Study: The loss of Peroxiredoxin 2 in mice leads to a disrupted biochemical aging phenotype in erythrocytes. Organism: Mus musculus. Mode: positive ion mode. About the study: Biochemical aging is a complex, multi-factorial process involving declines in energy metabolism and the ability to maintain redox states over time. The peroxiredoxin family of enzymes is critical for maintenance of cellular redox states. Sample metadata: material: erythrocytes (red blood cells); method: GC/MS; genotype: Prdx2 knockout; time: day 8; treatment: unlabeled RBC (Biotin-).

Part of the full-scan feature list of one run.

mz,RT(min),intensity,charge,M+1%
158.2,3.44,5.4e5,-,-
174.1,3.49,2.3e7,1,17
100.0,3.49,1.7e7,1,9
73.0,3.49,1.5e7,1,8
59.1,3.49,4.8e6,1,10
86.1,3.49,3.6e6,1,12
130.0,3.49,1.8e6,-,-
173.0,3.49,1.8e6,-,-
189.2,3.49,9.1e5,-,-
58.2,3.49,8.4e5,-,-
131.1,3.49,8.2e5,-,-
117.0,3.49,7.5e5,1,16
114.1,3.49,6.6e5,-,-
172.0,3.49,5.7e5,-,-
116.1,3.49,5.4e5,-,-
98.3,3.49,4.3e5,-,-
54.1,3.51,7.2e5,-,-
56.1,3.51,1.3e7,-,-
71.1,3.51,5.9e6,-,-
113.1,3.51,4.4e6,-,-
70.1,3.51,1.9e6,-,-
55.1,3.51,7.9e5,-,-
112.1,3.51,6.0e5,-,-
163.1,3.53,2.6e6,1,17
151.1,3.53,5.4e5,1,16
171.1,3.54,7.5e6,1,19
170.2,3.54,6.1e5,-,-
78.0,3.54,6.0e5,-,-
169.5,3.55,4.1e5,-,-
99.2,3.55,5.4e5,-,-
73.0,3.55,7.8e7,1,7
144.1,3.55,7.2e7,1,11
158.1,3.55,2.3e7,1,13
59.1,3.55,9.3e6,1,8
70.1,3.55,4.7e6,-,-
102.1,3.55,4.5e6,1,11
100.1,3.55,3.8e6,-,-
142.3,3.55,3.1e6,-,-
86.1,3.55,1.9e6,-,-
56.1,3.55,1.9e6,-,-
